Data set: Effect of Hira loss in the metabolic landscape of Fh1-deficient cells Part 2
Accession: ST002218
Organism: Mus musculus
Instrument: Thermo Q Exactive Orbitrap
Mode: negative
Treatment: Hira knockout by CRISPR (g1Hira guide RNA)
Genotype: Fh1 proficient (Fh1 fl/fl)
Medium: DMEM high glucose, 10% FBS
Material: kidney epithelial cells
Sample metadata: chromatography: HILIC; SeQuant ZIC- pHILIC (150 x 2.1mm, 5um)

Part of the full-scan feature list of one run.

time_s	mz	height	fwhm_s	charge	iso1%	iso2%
1075	739.261	4.7e5	7	-	-	-
1075	293.920	3.7e5	11	-	-	-
1075	274.926	3.7e5	12	-	-	-
1075	187.955	3.3e5	7	-	-	-
1075	359.892	2.7e5	11	-	-	-
1075	855.726	2.7e5	7	-	-	-
1075	146.980	2.6e5	9	-	-	-
1075	100.220	1.5e5	12	-	-	-
1075	229.026	1.4e5	15	-	-	-
1075	628.829	1.3e5	10	-	-	-
1076	877.708	9.2e5	10	-	-	-
1076	707.771	7.8e5	10	-	-	-
1076	643.798	7.8e5	9	-	-	-
1076	588.835	7.7e5	7	-	-	-
1076	408.884	7.5e5	10	-	-	-
1076	84.991	7.2e5	19	-	-	-
1076	555.826	6.5e5	9	-	-	-
1076	580.313	6.4e5	6	2	38	-
1076	383.890	5.5e5	7	-	-	-
1076	864.717	5.3e5	9	-	-	-
1076	522.864	5.2e5	11	-	-	-
1076	211.953	5.0e5	5	-	-	-
1076	257.922	4.9e5	10	-	-	-
1076	180.961	4.7e5	6	-	-	-
1076	246.898	4.6e5	10	-	-	-
1076	100.982	4.1e5	17	-	-	-
1076	244.963	4.1e5	12	-	-	-
1076	188.932	4.0e5	10	-	-	-
1076	574.821	4.0e5	11	-	-	-
1076	142.996	3.9e5	7	-	-	-
1076	822.755	3.1e5	10	-	-	-
1076	792.242	3.0e5	9	-	-	-
1076	769.771	3.0e5	9	-	-	-
1076	231.943	2.7e5	9	-	-	-
1076	354.926	2.6e5	14	-	-	-
1076	683.440	2.6e5	10	-	-	-
1076	315.402	2.5e5	7	2	41	-
1076	833.744	2.5e5	10	-	-	-
1076	213.971	1.1e5	11	-	-	-
1076	91.996	1.1e5	15	-	-	-
1076	91.639	9.0e4	10	-	-	-
1076	91.641	8.1e4	10	-	-	-
1077	601.807	8.6e5	14	2	36	-
1077	568.833	7.6e5	12	-	-	-
1077	99.006	7.6e5	12	-	-	-
1077	84.009	7.2e5	63	-	-	-
1077	101.989	6.7e5	21	-	-	-
1077	719.263	6.6e5	11	2	132	-
1077	686.277	5.9e5	7	2	56	-
1077	102.990	5.9e5	21	-	-	-
1077	363.887	5.0e5	11	-	-	-
1077	621.816	5.0e5	11	-	-	-
1077	100.002	4.2e5	11	-	-	-
1077	286.891	3.4e5	12	-	-	-
1077	100.996	3.2e5	5	-	-	-
1077	789.404	3.0e5	10	-	-	-
1077	100.975	3.0e5	6	-	-	-
1077	138.999	3.0e5	19	-	-	-
1077	767.412	2.8e5	4	-	-	-
1077	185.976	2.7e5	16	-	-	-
1077	860.048	2.7e5	12	-	-	-
1077	253.927	2.7e5	12	-	-	-
1077	800.771	2.6e5	9	-	-	-
1077	716.789	2.5e5	11	-	-	-
1077	188.966	2.1e5	6	-	-	-
1077	73.728	1.5e5	16	-	-	-
1077	305.920	1.4e5	6	-	-	-
1077	166.980	1.2e5	10	-	-	-
1077	736.798	1.2e5	12	-	-	-
1077	392.855	1.1e5	15	-	-	-
1078	468.856	8.9e5	12	-	-	-
1078	897.705	6.3e5	10	-	-	-
1078	355.902	5.7e5	10	-	-	-
1078	188.931	5.7e5	17	-	-	-
1078	273.925	4.9e5	16	-	-	-
1078	188.949	4.6e5	10	-	-	-
1078	145.979	4.5e5	14	-	-	-
1078	431.869	4.2e5	11	-	-	-
1078	230.948	3.1e5	15	-	-	-
1078	780.762	3.1e5	12	-	-	-
1078	128.981	2.9e5	8	-	-	-
1078	845.225	2.9e5	7	-	-	-
1078	838.056	2.8e5	7	-	-	-
1078	83.726	1.5e5	15	-	-	-
1078	163.994	1.3e5	11	-	-	-
1078	74.962	9.0e4	11	-	-	-
1080	866.716	3.6e5	9	-	-	-
1080	82.974	3.3e5	11	-	-	-
1080	228.968	2.0e5	8	-	-	-
1080	399.885	1.0e5	14	-	-	-
1080	122.954	7.7e4	13	-	-	-
1081	162.953	7.1e5	14	-	-	-
1081	85.986	2.9e5	24	-	-	-
1081	166.965	2.7e5	8	-	-	-
1081	314.919	2.6e5	16	-	-	-
1081	486.855	2.3e5	14	-	-	-
1081	162.941	2.0e5	16	-	-	-
1081	118.952	1.3e5	11	-	-	-
1082	112.052	3.9e5	61	-	-	-
1082	176.976	2.6e5	15	-	-	-
